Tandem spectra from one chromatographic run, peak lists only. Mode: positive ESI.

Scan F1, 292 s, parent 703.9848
223.0638 342
281.0516 325
341.0184 431
342.0194 288
343.0157 302
355.0696 999
356.0705 724
357.0687 771
371.1011 927
372.1028 703
373.0996 800
429.0878 488
430.0895 500
431.0870 768
445.1201 457
446.1216 482
447.1181 795
669.1743 472

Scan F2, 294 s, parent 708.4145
88.1131 232
345.0145 9
357.0684 15
358.0692 7
359.0657 20
373.0960 17
374.1004 11
375.0978 18
433.0869 14
449.1140 17
451.1138 9
706.1341 8
708.4116 999

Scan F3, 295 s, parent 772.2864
88.1132 466
147.0432 50
184.0717 200
281.0555 49
341.0212 91
355.0676 211
367.1195 79
371.0948 174
371.1097 53
429.0966 110
563.0814 79
584.9700 57
589.2001 57
737.1737 192
737.2090 117
737.2293 101
755.2054 108
772.2856 999

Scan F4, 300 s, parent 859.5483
184.0744 35
346.1819 50
397.2936 68
564.3439 64
674.5159 46
782.5083 999
799.4865 60
842.1787 36

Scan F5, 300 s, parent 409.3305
71.0895 122
149.0235 999
150.0254 708
151.0743 51
159.1219 52
163.0797 79
165.0918 185
167.0283 133
168.0325 53
177.0899 178
205.1201 89
280.1659 362
355.3108 39
392.2903 979

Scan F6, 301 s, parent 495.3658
125.0590 120
153.0542 210
157.0496 48
169.0502 53
307.2327 41
375.3214 34
419.3500 999
435.3478 37
495.3665 525

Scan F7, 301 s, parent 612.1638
207.0322 75
223.0639 215
225.0413 55
266.9980 130
281.0509 772
285.0098 41
297.0827 342
299.0602 291
355.0684 999
371.1003 410
373.0813 44
595.1354 142
612.1627 655

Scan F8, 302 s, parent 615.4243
281.0493 410
282.0506 467
283.0465 481
284.0528 344
298.0828 303
299.0622 188
299.0828 214
300.0742 386
302.0575 189
355.0685 340
356.0717 540
357.0672 599
358.0683 811
372.1005 221
373.0974 322
374.0944 310
598.1318 465
615.4230 999

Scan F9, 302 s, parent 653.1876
59.0626 999
59.0682 611
81.0740 390
355.0687 204
556.4304 767
637.0696 273
637.4543 821

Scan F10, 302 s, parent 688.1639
184.0720 171
223.0597 83
281.0527 130
326.9672 79
341.0158 62
355.0684 180
357.0520 91
371.1016 118
400.9857 240
415.0340 261
460.9540 81
474.9998 130
489.0559 212
505.0862 200
549.0168 87
637.0878 264
653.1204 471
688.1589 999

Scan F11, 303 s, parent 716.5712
281.0539 60
282.2780 116
355.0746 79
383.2430 964
431.0849 61
459.1352 85
467.3717 999
505.1105 67
543.0668 54
605.0762 85
621.1193 103
639.4833 81
681.1711 130
681.1958 94
681.4910 53
681.5194 119
681.5431 112
716.5605 262

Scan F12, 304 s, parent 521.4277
59.0636 329
88.1148 51
102.1284 11
134.0926 19
167.0706 19
184.0686 30
428.3647 60
443.3654 35
503.4091 108
504.3558 25
504.3851 139
504.4065 25
521.4273 999

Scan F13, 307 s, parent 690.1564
184.0724 525
223.0690 104
283.0567 134
357.0612 113
402.9815 201
417.0307 112
475.9978 130
476.9834 174
491.0433 140
514.4589 113
551.0151 105
623.4860 261
639.1021 244
655.1028 191
655.1197 720
681.5536 351
682.5516 104
690.1534 999

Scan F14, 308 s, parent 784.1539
135.0616 127
197.0761 60
460.9416 140
474.4700 73
514.4528 135
522.9639 319
599.0275 257
599.0526 86
611.0388 999
638.4495 164
661.0397 60
673.0416 199
677.0760 87
689.0907 123
697.5515 62
767.1221 70
767.1439 105
784.1603 556

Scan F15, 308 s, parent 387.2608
162.9475 458
184.0753 122
222.0187 134
236.2341 689
240.0313 208
327.0762 243
357.2503 999

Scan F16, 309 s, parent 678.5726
184.0736 999
185.0758 359
186.0778 346
187.0824 45
675.5353 36

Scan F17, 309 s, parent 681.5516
280.2592 14
331.1320 11
387.1929 25
433.1503 29
468.4738 27
474.4655 21
498.4856 164
561.3417 35
583.2695 21
621.3077 13
622.4807 340
639.3209 96
681.5479 999

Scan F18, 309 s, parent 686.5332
184.0721 295
266.9917 32
341.0273 48
391.2876 51
431.1012 40
474.4582 99
492.4746 86
497.3821 72
514.4586 377
638.4374 158
638.4575 420
656.9847 75
657.5323 66
675.5408 999
675.5811 50
686.5294 797

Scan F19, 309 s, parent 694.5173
184.0676 14
236.2341 27
280.2686 37
291.1390 20
346.0198 29
448.7795 21
448.7976 12
474.4633 97
474.4898 11
492.4811 130
579.5319 100
599.0107 11
628.4275 14
654.4253 46
664.9772 149
672.3989 15
692.3193 11
694.5142 999

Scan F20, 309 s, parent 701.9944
184.0734 149
223.0630 40
297.0853 46
341.0146 46
355.0597 37
355.0744 41
359.0325 51
371.1053 111
429.0785 42
447.2672 49
456.2693 121
492.4792 30
492.4986 37
516.4563 30
663.4626 43
672.4677 69
683.5593 35
702.0047 999

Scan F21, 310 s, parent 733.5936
184.0736 288
414.2972 35
675.5408 999
698.5477 35
733.5881 239

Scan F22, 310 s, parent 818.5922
163.1118 105
184.0736 870
219.1745 201
220.1762 76
527.2883 65
577.2709 193
632.3258 207
633.3349 324
688.3990 190
689.3990 749
745.4562 247
758.5292 157
759.4456 78
760.5729 57
782.5576 123
782.5837 54
784.5826 835
800.5806 999

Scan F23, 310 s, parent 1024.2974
184.0743 117
514.4520 34
638.4539 52
638.4773 23
639.4334 38
639.4673 23
675.5384 454
676.5012 16
676.5422 108
676.5723 35
697.5268 224
697.5696 16
698.5174 56
698.5382 108
1024.3003 999

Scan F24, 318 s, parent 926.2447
223.0634 59
266.9982 35
281.0500 97
297.0831 61
299.0605 46
341.0180 80
355.0694 490
359.0238 22
371.1005 729
429.0872 232
445.1197 427
447.0977 72
503.1061 28
519.1358 32
521.1174 133
595.1414 31
926.2476 999

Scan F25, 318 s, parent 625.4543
153.0626 432
195.0758 999
222.0868 43
565.4282 136
565.4517 136

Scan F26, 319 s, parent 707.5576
184.0744 50
186.0815 17
187.0908 7
500.4908 8
518.5042 19
524.5040 118
648.4904 202
705.2988 7
707.5646 999

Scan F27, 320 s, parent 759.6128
184.0734 257
701.5569 999

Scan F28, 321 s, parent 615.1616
223.0640 141
224.0654 128
225.0612 150
281.0517 350
282.0526 399
283.0495 464
284.0491 253
297.0831 218
298.0830 292
299.0783 417
300.0786 296
301.0594 174
355.0688 181
356.0714 348
357.0686 460
358.0690 468
598.1376 406
615.1613 999

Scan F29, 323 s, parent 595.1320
119.0875 94
223.0597 193
225.0518 32
281.0525 733
297.0798 309
299.0661 149
355.0705 999
371.0816 345
595.1234 157

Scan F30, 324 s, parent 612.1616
207.0323 113
223.0638 318
225.0427 58
266.9984 78
281.0510 856
297.0830 599
299.0604 327
355.0705 999
371.0992 72
373.0815 101
595.1363 244
612.1630 777

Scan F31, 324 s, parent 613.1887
207.0311 113
223.0627 312
224.0636 173
225.0417 65
266.9979 64
281.0507 724
282.0511 677
297.0821 479
298.0830 433
299.0623 263
300.0625 215
355.0693 645
356.0699 999
371.1028 64
372.1008 71
373.0799 72
374.0814 87
596.1362 330

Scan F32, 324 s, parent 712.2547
184.0720 45
281.0482 157
299.0630 59
341.0159 43
415.0361 96
503.1057 266
528.4647 74
529.4937 41
652.4675 73
661.1611 43
661.1854 150
664.4626 49
677.2110 999
677.2535 56
679.1691 63
695.2227 205
699.5708 64
712.2469 816

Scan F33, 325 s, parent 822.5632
124.9962 5
184.0731 130
355.0644 9
368.1599 7
432.3571 17
586.2985 7
586.3407 14
724.5446 13
762.4951 7
763.4766 20
763.5021 19
778.5217 5
819.9880 8
820.0507 6
822.5583 999

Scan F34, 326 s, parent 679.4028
59.0617 430
184.0709 999
185.0773 505
186.0802 58
506.0557 58
621.3468 362
644.0536 33

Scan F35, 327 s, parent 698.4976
119.0858 162
135.0792 25
184.0747 82
281.0595 58
282.0539 21
283.0537 36
385.2918 20
417.0384 50
505.1015 74
653.4389 293
663.1492 53
663.2138 66
663.2303 74
663.2508 19
665.1541 41
681.1845 311
681.2163 62
698.4951 999

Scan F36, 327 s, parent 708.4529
88.1136 290
184.0729 192
274.2194 52
346.0184 126
447.1218 100
455.7889 156
488.4810 543
506.4945 509
593.5219 38
621.3423 254
649.4967 80
652.4639 140
668.4246 230
678.9871 545
689.5602 172
690.4704 62
704.5219 146
708.4459 999

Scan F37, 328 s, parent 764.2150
221.0802 103
281.0512 140
355.0666 171
357.0635 225
373.1048 102
402.9792 192
429.0914 94
430.0867 61
431.0776 101
489.0566 65
490.0521 75
491.0510 137
701.5417 97
705.5303 94
713.0990 182
729.1416 999
747.1433 100
764.2263 240

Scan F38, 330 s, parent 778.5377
281.0507 445
341.0181 338
343.0157 317
355.0699 971
356.0704 571
357.0683 911
371.1011 999
372.1020 578
373.0996 966
429.0884 407
430.0890 284
431.0865 609
445.1188 422
446.1196 301
447.1179 667
505.1064 518
743.1915 847
778.5359 454

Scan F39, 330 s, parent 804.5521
184.0730 188
804.5505 999

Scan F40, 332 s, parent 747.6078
184.0724 500
689.5565 651
729.5863 30
747.5969 999

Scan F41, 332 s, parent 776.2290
223.0634 251
266.9986 129
281.0507 388
285.0094 59
297.0823 269
299.0612 150
341.0174 308
355.0691 619
359.0280 117
371.1002 999
389.1116 104
415.0360 120
429.0875 643
445.1189 614
503.1063 466
519.1378 207
741.1933 346
776.2286 438

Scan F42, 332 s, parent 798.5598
184.0730 148
223.0608 16
225.0371 15
281.0518 26
285.0105 15
299.0636 19
341.0171 54
355.0682 83
359.0250 26
371.1093 26
373.0753 19
391.2830 23
429.0932 31
474.9997 14
613.0704 13
613.1004 31
625.0379 18
798.5605 999

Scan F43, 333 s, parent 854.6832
113.1322 38
149.0237 144
167.0340 54
184.0738 89
279.1559 85
391.2843 999
408.3153 48
429.3719 313
810.4949 140
810.5389 57
836.5986 52
854.6853 93

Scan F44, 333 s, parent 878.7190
184.0737 116
431.3585 40
601.5176 999
818.5462 34
861.5474 143
861.5944 47

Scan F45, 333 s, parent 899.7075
184.0762 34
453.3324 999
453.3881 960
500.3108 37
711.5456 33
731.5563 89
752.5090 45

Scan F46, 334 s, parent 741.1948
147.0629 76
184.0744 91
221.0833 188
267.0006 77
281.0489 999
299.0609 368
326.9671 73
341.0182 662
355.0730 444
359.0295 140
415.0404 444
429.0920 539
503.1047 825
724.1824 145
725.1760 163
730.5409 136
732.5499 118
741.1935 929

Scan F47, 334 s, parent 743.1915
184.0720 709
281.0521 560
282.0513 312
283.0488 311
299.0617 175
324.9793 287
341.0189 240
343.0202 241
355.0649 272
415.0365 221
429.0860 434
431.0885 429
503.1051 454
505.1043 863
683.4709 340
731.5165 176
731.5468 430
743.1986 999

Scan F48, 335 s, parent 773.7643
125.0025 41
184.0716 999
185.0768 125
383.3307 36
429.3723 38
713.5397 154
715.5698 172
730.5313 199
731.5464 74
753.5109 101

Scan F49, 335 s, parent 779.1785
281.0504 389
355.0699 782
356.0704 934
357.0678 999
358.0683 653
371.1013 756
372.1023 942
373.0991 966
374.1000 689
430.0882 471
431.0864 547
432.0858 502
446.1206 472
447.1183 559
448.1185 553
505.1050 365
506.1053 483
744.1930 958

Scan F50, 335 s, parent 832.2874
74.0975 124
184.0733 346
185.0702 63
222.0875 82
341.1252 51
550.3536 158
607.4242 53
608.9353 61
647.4521 62
687.4630 88
687.5047 223
730.5276 205
730.5599 133
731.5383 83
772.5705 68
786.5453 138
787.4837 52
832.2925 999

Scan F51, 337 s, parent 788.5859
184.0725 180
233.0975 59
355.0747 59
429.0957 49
503.1059 33
730.5364 999
788.5928 250

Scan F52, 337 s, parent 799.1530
149.0222 74
184.0728 169
279.1531 23
352.3499 17
391.2870 63
463.0071 60
463.9870 20
475.0234 51
476.0037 30
476.0251 30
537.9611 43
537.9898 32
614.0843 35
626.0612 93
626.0848 47
626.1114 47
704.0541 37
799.1606 999

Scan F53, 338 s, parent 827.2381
69.0460 88
184.0728 244
286.2350 45
643.4358 34
644.4726 85
767.4372 111
767.4720 83
768.4406 37
768.5071 74
808.5899 86
808.6021 38
809.5822 228
827.2397 999

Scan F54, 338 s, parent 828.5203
69.0465 297
184.0735 566
502.3341 325
541.2207 150
547.4637 151
548.2698 151
551.5087 999
600.2766 118
600.3026 118
709.3909 86
709.4266 129
768.4736 915
769.4608 201
794.6040 136
810.5638 298
810.5955 383
810.6164 383
811.5698 367

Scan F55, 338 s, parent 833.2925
74.0957 382
184.0735 999
355.0626 144
649.5074 195
685.0331 301
688.4728 302
730.5249 414
731.5266 311

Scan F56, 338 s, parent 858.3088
100.1147 139
135.0612 99
197.0747 54
354.0262 48
522.9531 102
534.9722 413
584.9844 77
596.9742 99
596.9880 47
658.9968 66
673.0466 50
673.0662 132
685.0509 749
751.0914 166
763.0999 335
798.1519 207
823.2005 128
858.3107 999

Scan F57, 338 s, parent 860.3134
102.1265 128
135.0638 87
197.0770 136
354.0307 81
355.0812 81
402.9708 86
450.3118 91
457.1782 115
535.9738 311
536.9730 538
537.0076 112
597.9758 158
598.9847 549
675.0497 194
687.0612 999
800.1635 91
843.4721 187
860.3250 559

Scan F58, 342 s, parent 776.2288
184.0725 19
223.0631 52
266.9974 41
281.0512 133
297.0803 52
299.0607 38
341.0171 129
355.0685 400
359.0263 26
371.1003 362
389.1128 26
415.0371 32
429.0862 208
445.1182 250
503.1059 144
519.1351 73
741.1957 129
776.2274 999

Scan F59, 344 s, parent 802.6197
219.1740 999
220.1773 621
729.4641 58
785.5275 339

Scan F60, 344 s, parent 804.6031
184.0736 999
219.1740 659
220.1775 716
221.1809 298
222.1821 48
731.4739 30
787.5277 305

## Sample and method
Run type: pooled QC
Project: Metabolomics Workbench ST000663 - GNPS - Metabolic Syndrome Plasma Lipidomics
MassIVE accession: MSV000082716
